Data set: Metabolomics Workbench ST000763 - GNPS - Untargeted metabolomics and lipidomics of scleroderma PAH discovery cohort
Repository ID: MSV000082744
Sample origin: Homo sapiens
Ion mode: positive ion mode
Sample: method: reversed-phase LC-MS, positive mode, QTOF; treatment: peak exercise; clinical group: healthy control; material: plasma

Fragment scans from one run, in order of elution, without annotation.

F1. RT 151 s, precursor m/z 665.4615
# m/z,Intensität
55.056,1
83.088,1
100.114,26
317.142,1
446.166,2
447.167,2
525.181,2
581.241,2
581.262,1
605.296,1
637.305,4
638.300,3
655.340,2
665.462,100

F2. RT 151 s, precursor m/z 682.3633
# m/z,Intensität
337.023,1
393.086,1
525.178,3
581.241,14
637.304,26
682.361,100

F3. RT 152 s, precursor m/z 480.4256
# m/z,Intensität
89.061,1
100.113,1
133.085,4
239.148,15
281.053,2
339.284,3
409.345,1
417.377,3
427.358,8
435.374,3
445.364,11
463.374,4
463.391,2
480.426,100

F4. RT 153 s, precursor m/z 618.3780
# m/z,Intensität
88.077,13
88.113,39
119.086,23
133.065,4
263.127,9
307.120,4
397.202,12
411.178,7
531.273,100
616.406,2

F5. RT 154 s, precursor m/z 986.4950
# m/z,Intensität
525.180,2
581.241,16
637.304,100
638.317,4
654.333,17
659.282,3
660.310,3
675.255,4
682.363,90
683.354,3
986.495,34

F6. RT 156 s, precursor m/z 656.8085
# m/z,Intensität
337.025,3
525.180,7
526.180,5
527.185,9
581.240,29
582.243,9
583.247,39
637.303,66
638.308,4
639.309,100
640.316,8
648.293,3
654.331,10
656.806,25

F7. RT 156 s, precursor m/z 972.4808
# m/z,Intensität
525.179,2
581.242,16
637.303,100
638.305,6
654.329,33
972.477,22

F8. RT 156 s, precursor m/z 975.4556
# m/z,Intensität
525.176,4
581.240,20
582.246,9
637.304,100
638.307,53
639.311,3
640.296,3
654.329,16
655.331,10
659.288,81
660.288,38
966.945,5
975.456,94

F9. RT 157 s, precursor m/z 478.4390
# m/z,Intensität
88.075,13
88.113,54
285.039,3
337.275,3
391.290,3
395.232,9
397.348,4
398.396,3
425.357,3
443.350,4
443.370,4
460.396,7
461.315,9
478.442,100

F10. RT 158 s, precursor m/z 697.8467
# m/z,Intensität
100.112,4
393.085,2
525.180,8
581.243,30
582.248,8
637.304,100
638.309,35
659.284,61
660.288,4
697.846,8

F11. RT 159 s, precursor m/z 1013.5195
# m/z,Intensität
100.113,3
581.243,11
637.304,100
638.310,2
654.330,25
736.408,97
737.419,3
974.924,7
1013.516,38

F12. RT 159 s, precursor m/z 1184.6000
# m/z,Intensität
119.086,3
397.201,6
411.180,3
531.274,100
548.299,8
637.305,14
654.328,6
1184.598,46

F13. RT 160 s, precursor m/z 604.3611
# m/z,Intensität
74.098,17
119.084,3
239.181,1
263.130,1
307.113,1
324.274,2
397.199,1
411.172,2
440.169,1
482.206,1
531.272,12
544.213,1
546.348,1
604.361,100

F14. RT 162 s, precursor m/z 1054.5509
# m/z,Intensität
373.205,14
418.285,14
524.376,100
524.411,8
531.280,45
700.452,9
724.430,10
736.393,10
736.414,27
993.588,6
994.413,22
994.525,22
1023.522,51
1054.551,36

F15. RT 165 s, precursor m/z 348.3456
# m/z,Intensität
69.030,3
98.984,29
100.112,12
113.062,27
176.988,26
177.007,6
220.132,8
239.236,19
252.996,35
254.987,7
313.271,27
330.999,100
331.272,23
331.292,11

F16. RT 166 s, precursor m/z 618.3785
# m/z,Intensität
88.077,20
88.114,58
119.086,18
133.064,4
263.128,8
307.118,4
397.202,11
411.182,6
531.273,100

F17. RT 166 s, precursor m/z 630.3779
# m/z,Intensität
83.087,3
100.113,34
119.086,25
133.065,6
235.149,3
263.128,11
307.118,5
397.202,18
411.179,9
531.274,100
630.377,88

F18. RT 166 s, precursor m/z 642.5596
# m/z,Intensität
111.091,1
245.227,4
263.235,6
281.248,21
299.258,7
317.270,14
326.303,2
361.230,1
362.237,3
561.477,2
579.498,3
597.502,1
625.268,2
642.564,100

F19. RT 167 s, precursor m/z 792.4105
# m/z,Intensität
119.087,4
177.091,13
261.111,3
353.172,2
373.170,3
447.220,4
507.231,11
630.381,6
641.307,29
732.359,2
732.417,4
775.358,6
775.395,11
792.407,100

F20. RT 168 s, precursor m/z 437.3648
# m/z,Intensität
149.025,2
177.087,2
181.026,4
251.041,2
256.964,6
295.192,2
377.218,3
392.284,2
402.331,4
419.367,3
420.245,3
420.259,16
420.324,5
437.360,100

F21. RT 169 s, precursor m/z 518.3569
# m/z,Intensität
83.089,1
100.112,21
293.214,1
401.339,2
419.191,3
459.240,7
459.271,2
460.361,3
462.219,1
462.286,5
483.375,2
501.280,2
501.403,8
518.356,100

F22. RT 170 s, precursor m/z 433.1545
# m/z,Intensität
57.073,4
119.091,8
136.085,4
141.069,3
244.997,3
271.205,2
279.112,3
317.271,2
321.025,35
335.182,3
354.881,3
377.090,82
416.221,15
433.155,100

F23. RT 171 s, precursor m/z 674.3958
# m/z,Intensität
100.112,14
144.115,1
184.072,2
377.092,5
377.105,3
433.153,28
532.259,3
557.454,2
575.477,1
614.178,31
614.307,2
614.431,3
616.172,16
674.394,100

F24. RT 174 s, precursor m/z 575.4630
# m/z,Intensität
223.056,2
271.209,4
279.116,6
321.029,8
335.177,13
377.090,15
409.316,2
433.155,89
515.187,2
515.329,3
539.450,9
557.443,10
557.465,15
575.463,100

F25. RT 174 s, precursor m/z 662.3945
# m/z,Intensität
88.113,14
100.113,2
132.115,5
132.138,7
184.076,5
433.144,4
433.166,2
520.244,2
520.279,3
563.412,2
601.370,2
602.250,4
617.178,9
662.395,100

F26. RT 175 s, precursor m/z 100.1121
# m/z,Intensität
53.042,4
55.058,100
83.088,68
100.115,58

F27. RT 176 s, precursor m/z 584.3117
# m/z,Intensität
100.115,18
133.065,11
159.080,22
175.016,17
183.119,19
351.196,40
371.226,11
483.204,15
521.335,10
521.454,20
539.257,100
549.459,15
567.469,22
584.315,98

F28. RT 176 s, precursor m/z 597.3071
# m/z,Intensität
59.063,12
219.168,6
281.246,23
299.259,6
317.272,16
403.210,6
404.363,6
455.121,7
455.139,33
537.281,30
561.487,15
562.486,49
579.499,29
597.303,100

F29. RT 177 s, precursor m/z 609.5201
# m/z,Intensität
59.063,60
88.111,11
89.117,15
100.111,19
310.279,100
433.365,42
445.331,20
549.305,11
549.325,11
574.400,17
574.491,17
591.498,41
592.370,12
592.485,62

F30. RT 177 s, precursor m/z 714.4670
# m/z,Intensität
184.073,21
184.154,3
236.966,2
553.247,4
553.273,4
554.263,3
615.161,2
615.194,4
654.111,5
654.143,4
654.284,2
655.356,9
669.338,6
714.469,100

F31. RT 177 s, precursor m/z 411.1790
# m/z,Intensität
133.067,80
394.251,18
394.286,13
411.179,100

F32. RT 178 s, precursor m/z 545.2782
# m/z,Intensität
165.030,5
183.042,13
229.003,35
379.108,12
435.170,100
545.279,40

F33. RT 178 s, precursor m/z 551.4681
# m/z,Intensität
119.088,4
120.089,3
141.053,5
265.203,3
265.224,4
391.309,4
400.204,4
417.377,8
497.431,10
515.411,3
515.445,24
533.458,74
534.285,26
551.465,100

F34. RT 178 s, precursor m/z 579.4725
# m/z,Intensität
59.064,19
119.085,12
120.089,8
279.234,6
391.390,11
400.205,7
414.177,5
525.462,5
533.275,17
533.291,5
534.280,63
543.474,15
561.487,100
562.459,6

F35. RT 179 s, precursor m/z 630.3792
# m/z,Intensität
83.087,2
100.113,33
119.086,22
133.065,5
235.149,2
263.129,9
307.118,5
397.201,13
411.181,7
531.274,100
630.377,100

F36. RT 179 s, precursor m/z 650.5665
# m/z,Intensität
83.085,1
100.113,20
101.119,1
184.073,7
334.174,2
352.184,3
370.187,13
533.456,2
551.465,1
563.415,1
587.500,1
590.405,5
590.430,4
650.569,100

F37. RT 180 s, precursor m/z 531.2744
# m/z,Intensität
119.086,55
133.065,10
135.080,1
235.149,3
243.102,2
263.129,8
307.119,5
397.202,10
411.179,7
531.273,100

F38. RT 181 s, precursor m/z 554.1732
# m/z,Intensität
207.032,13
223.064,19
266.997,18
281.051,18
341.018,5
355.070,67
371.100,100
420.177,7
429.093,4
445.119,4
519.150,6
519.438,3
537.138,9
554.179,24

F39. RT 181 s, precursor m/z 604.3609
# m/z,Intensität
74.098,15
100.114,2
119.086,3
229.008,2
323.283,2
436.177,1
482.194,1
531.256,8
531.290,6
544.395,7
545.288,1
587.323,21
587.357,3
604.360,100

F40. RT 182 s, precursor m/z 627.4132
# m/z,Intensität
219.174,100
433.372,3
434.370,13
567.368,2
610.398,17
627.413,74

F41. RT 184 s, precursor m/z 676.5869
# m/z,Intensität
83.086,1
100.112,17
498.149,1
557.153,1
559.468,2
559.489,1
577.485,2
613.390,1
616.177,25
616.430,4
616.514,1
676.584,100

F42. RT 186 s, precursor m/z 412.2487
# m/z,Intensität
83.088,9
100.113,73
123.116,3
275.257,4
313.250,2
324.195,5
330.237,3
330.252,4
351.304,20
352.313,100
394.370,14
395.184,4
395.297,7
412.247,84

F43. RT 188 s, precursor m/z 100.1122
# m/z,Intensität
53.042,4
55.058,100
83.088,72
100.115,62

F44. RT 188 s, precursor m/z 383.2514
# m/z,Intensität
323.227,100
383.253,30

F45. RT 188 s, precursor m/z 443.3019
# m/z,Intensität
309.211,37
323.226,100
383.247,24

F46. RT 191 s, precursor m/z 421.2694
# m/z,Intensität
113.000,27
146.991,4
169.026,100
309.212,7
314.013,6
320.137,8
326.045,19
337.189,10
338.126,5
338.198,24
339.207,76
380.231,38
404.152,7
421.271,96

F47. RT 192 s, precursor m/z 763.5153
# m/z,Intensität
309.211,13
383.245,6
401.258,4
419.223,6
616.169,4
616.201,3
629.429,2
635.489,8
653.503,11
653.526,3
690.448,6
703.476,3
727.547,16
763.509,100

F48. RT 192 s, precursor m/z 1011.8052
# m/z,Intensität
309.212,2
383.247,2
653.506,2
667.517,81
727.537,9
951.696,2
951.793,3
1011.811,100

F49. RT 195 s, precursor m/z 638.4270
# m/z,Intensität
59.063,19
100.113,1
582.272,2
621.315,2
638.428,100

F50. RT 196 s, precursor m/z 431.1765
# m/z,Intensität
129.011,5
147.115,5
161.037,21
179.044,4
225.008,7
227.181,5
228.199,4
243.015,3
244.190,6
271.945,3
310.899,3
319.059,4
348.179,4
431.176,100

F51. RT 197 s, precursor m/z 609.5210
# m/z,Intensität
59.062,14
100.114,7
184.074,3
337.207,6
489.250,4
547.260,5
549.394,10
556.457,4
571.361,3
573.422,4
574.493,18
592.486,3
592.509,5
609.517,100

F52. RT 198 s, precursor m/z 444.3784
# m/z,Intensität
59.064,29
100.112,8
277.222,5
315.182,7
323.223,4
323.240,6
324.227,28
363.342,4
363.363,7
381.372,31
384.224,6
399.256,22
409.358,16
444.384,100

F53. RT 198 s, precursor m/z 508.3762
# m/z,Intensität
70.069,3
83.089,2
88.077,24
88.114,62
100.114,1
118.122,4
448.122,4
473.406,6
508.370,100

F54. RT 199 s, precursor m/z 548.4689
# m/z,Intensität
119.086,27
133.065,6
235.151,3
251.201,7
263.129,8
279.232,9
307.108,2
375.328,2
397.200,14
411.181,5
513.426,7
531.273,100
531.440,26
548.462,25

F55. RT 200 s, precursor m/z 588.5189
# m/z,Intensität
245.227,14
263.237,25
281.247,100
299.261,29
433.152,7
451.409,6
503.377,5
507.479,5
530.263,5
535.470,22
553.473,13
571.398,7
571.490,89
588.516,79

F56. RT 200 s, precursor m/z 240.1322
# m/z,Intensität
84.084,7
85.042,27
127.087,42
139.038,3
149.025,4
155.116,5
177.054,7
180.984,4
195.126,4
198.094,7
198.113,3
198.152,4
223.123,3
240.136,100

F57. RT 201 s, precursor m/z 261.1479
# m/z,Intensität
98.975,100
99.979,38
140.001,44
141.006,63
158.999,31
159.034,28
159.998,36
160.037,38
200.062,19
201.027,12
201.061,31
219.060,12
220.057,16
226.179,12

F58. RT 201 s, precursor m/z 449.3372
# m/z,Intensität
59.063,53
291.138,1
307.252,1
366.202,1
389.337,2
414.332,6
431.379,2
449.338,100

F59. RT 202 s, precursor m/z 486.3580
# m/z,Intensität
59.066,1
69.081,3
88.111,18
100.115,15
219.077,7
323.237,9
327.299,16
366.012,9
399.244,4
433.399,2
445.260,9
486.359,100

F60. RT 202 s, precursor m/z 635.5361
# m/z,Intensität
59.063,10
221.186,2
276.098,4
294.114,2
337.189,5
337.219,4
355.220,17
367.249,3
562.213,3
575.355,3
575.397,5
618.327,9
618.417,2
635.537,100

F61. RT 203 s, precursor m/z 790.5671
# m/z,Intensität
59.064,1
177.092,1
184.073,12
496.336,1
496.362,1
605.555,1
650.445,1
772.549,18
772.584,1
773.552,1
790.558,100

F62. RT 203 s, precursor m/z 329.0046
# m/z,Intensität
80.975,9
98.985,100
102.126,6
174.985,15
174.996,15
176.989,21
251.004,4
251.014,7
253.003,54
287.913,7
329.003,57

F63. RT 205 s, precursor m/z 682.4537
# m/z,Intensität
59.063,9
119.087,10
307.122,12
353.191,11
441.194,9
531.276,25
581.268,17
608.257,9
637.333,100
637.364,16
665.324,29
665.351,13
665.383,10
682.448,83

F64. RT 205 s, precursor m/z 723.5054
# m/z,Intensität
100.112,10
601.273,2
638.414,2
641.430,1
641.453,6
663.218,5
663.262,2
663.400,2
663.437,8
723.500,100

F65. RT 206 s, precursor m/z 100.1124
# m/z,Intensität
53.042,3
55.058,100
83.088,75
100.114,66

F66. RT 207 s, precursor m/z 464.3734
# m/z,Intensität
74.098,40
165.091,14
207.034,8
341.023,6
343.017,6
379.135,4
381.210,4
418.381,7
429.074,4
429.096,16
429.366,5
429.389,8
446.368,18
464.377,100

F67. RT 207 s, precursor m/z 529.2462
# m/z,Intensität
95.092,6
113.097,19
215.143,6
228.997,2
279.115,7
417.164,23
529.248,100

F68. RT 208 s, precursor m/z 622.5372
# m/z,Intensität
100.113,13
184.073,6
251.192,2
279.227,9
279.241,2
405.376,2
523.426,4
544.479,2
559.477,15
559.514,2
577.479,8
587.497,12
605.481,2
622.543,100

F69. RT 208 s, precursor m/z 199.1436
# m/z,Intensität
68.048,5
74.099,7
84.085,16
85.042,7
97.994,8
98.964,34
98.977,38
115.050,12
116.950,12
129.107,9
157.095,48
157.974,37
158.012,39
199.142,100

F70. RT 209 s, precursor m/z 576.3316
# m/z,Intensität
100.111,3
119.086,23
133.065,7
243.094,2
263.139,3
278.215,4
307.119,2
397.204,19
411.169,3
477.350,3
516.340,5
531.272,100
559.448,3
576.337,93

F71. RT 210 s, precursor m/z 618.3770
# m/z,Intensität
88.078,5
88.114,30
119.087,4
133.062,3
202.170,2
263.126,3
397.196,4
411.173,2
454.174,3
531.275,25
559.177,8
573.474,2
577.212,2
618.374,100

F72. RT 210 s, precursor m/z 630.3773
# m/z,Intensität
83.087,1
100.113,10
119.086,8
133.067,3
235.149,1
243.106,1
263.124,2
307.120,2
397.201,6
411.182,2
437.392,1
531.271,44
630.378,100

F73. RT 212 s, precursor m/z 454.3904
# m/z,Intensität
88.113,2
100.112,5
221.226,4
233.230,2
279.232,4
301.143,4
401.344,20
413.267,100
419.353,18
419.386,7
437.363,13

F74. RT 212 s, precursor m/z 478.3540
# m/z,Intensität
88.077,26
88.114,100

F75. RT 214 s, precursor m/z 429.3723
# m/z,Intensität
59.061,7
88.115,9
89.116,9
100.114,5
101.118,6
102.126,5
103.130,7
122.076,5
132.139,7
165.089,100
179.106,6
205.120,13
393.367,9
412.400,3

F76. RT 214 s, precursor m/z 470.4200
# m/z,Intensität
59.064,6
83.087,5
88.111,1
100.113,40
193.151,2
393.245,9
393.264,5
399.369,2
407.384,14
417.367,29
435.381,49
453.332,5
453.409,8
470.417,100

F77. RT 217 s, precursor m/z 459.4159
# m/z,Intensität
59.063,40
69.049,1
88.114,11
89.118,8
100.113,9
101.114,4
162.014,4
337.246,3
399.278,8
441.352,3
442.331,7
459.411,100

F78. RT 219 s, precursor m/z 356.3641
# m/z,Intensität
59.063,100
84.080,6
100.114,33
166.065,6
215.150,10
227.130,16
239.150,7
249.188,22
251.144,7
253.145,21
255.130,7
296.193,8
298.303,24
339.171,4

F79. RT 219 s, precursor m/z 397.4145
# m/z,Intensität
55.056,4
59.063,7
83.085,10
88.115,4
100.113,100
155.036,5
229.096,2
296.154,5
298.313,13
310.171,4
337.242,51
379.392,4
380.349,4
397.414,56

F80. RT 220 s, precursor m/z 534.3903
# m/z,Intensität
88.077,24
88.114,42
100.112,8
369.021,2
397.048,13
411.083,3
411.114,2
419.158,5
435.250,7
439.123,6
474.341,2
498.437,5
517.217,3
534.388,100

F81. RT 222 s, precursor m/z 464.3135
# m/z,Intensität
74.098,32
88.110,3
149.027,6
165.089,5
181.026,9
423.318,11
423.335,4
429.364,2
431.106,2
445.871,2
447.288,100
447.357,2
464.312,53

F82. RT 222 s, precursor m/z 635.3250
# m/z,Intensität
163.111,2
219.172,5
223.051,1
241.189,1
271.207,3
279.111,3
335.180,2
361.091,1
411.079,2
467.138,7
523.197,19
575.340,2
579.264,21
635.323,100

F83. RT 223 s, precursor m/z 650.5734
# m/z,Intensität
83.088,1
100.113,14
279.233,14
317.177,3
370.199,3
378.327,3
533.454,2
587.467,3
590.413,8
633.309,40
633.346,3
650.569,100

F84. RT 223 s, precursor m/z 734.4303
# m/z,Intensität
100.113,4
184.074,2
219.173,1
391.275,2
523.203,1
579.258,3
616.177,20
617.164,1
635.325,19
674.204,1
674.228,3
734.428,100

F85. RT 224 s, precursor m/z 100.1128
# m/z,Intensität
53.042,4
55.058,100
83.088,71
100.114,62

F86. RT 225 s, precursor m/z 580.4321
# m/z,Intensität
100.114,12
133.065,2
327.289,45
463.326,10
481.332,10
524.203,3
544.473,2
545.485,3
562.493,25
563.269,4
563.319,2
563.377,4
563.510,4
580.430,100

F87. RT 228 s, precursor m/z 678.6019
# m/z,Intensität
100.112,23
184.074,3
561.479,8
577.423,2
579.364,4
579.504,5
593.377,2
618.175,9
618.315,2
618.378,3
618.439,3
618.460,4
661.443,1
678.599,100

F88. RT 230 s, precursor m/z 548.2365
# m/z,Intensität
117.036,4
119.085,4
159.083,10
175.061,12
191.059,3
217.126,100
267.004,5
291.141,33
355.075,18
513.425,4
531.210,29
531.272,15
531.450,6
548.237,45

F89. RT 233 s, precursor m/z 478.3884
# m/z,Intensität
88.077,20
88.113,100
165.031,2
183.041,5
229.003,12
230.006,3
380.111,3
418.168,4
435.171,4
436.173,22
478.385,91

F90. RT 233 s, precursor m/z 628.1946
# m/z,Intensität
207.033,7
223.064,23
241.075,3
267.000,18
281.051,16
297.081,6
341.020,17
355.069,88
371.102,100
429.088,16
445.119,24
593.154,8
611.168,5
628.195,63

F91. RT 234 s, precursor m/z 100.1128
# m/z,Intensität
53.042,4
55.058,100
83.088,74
100.114,59
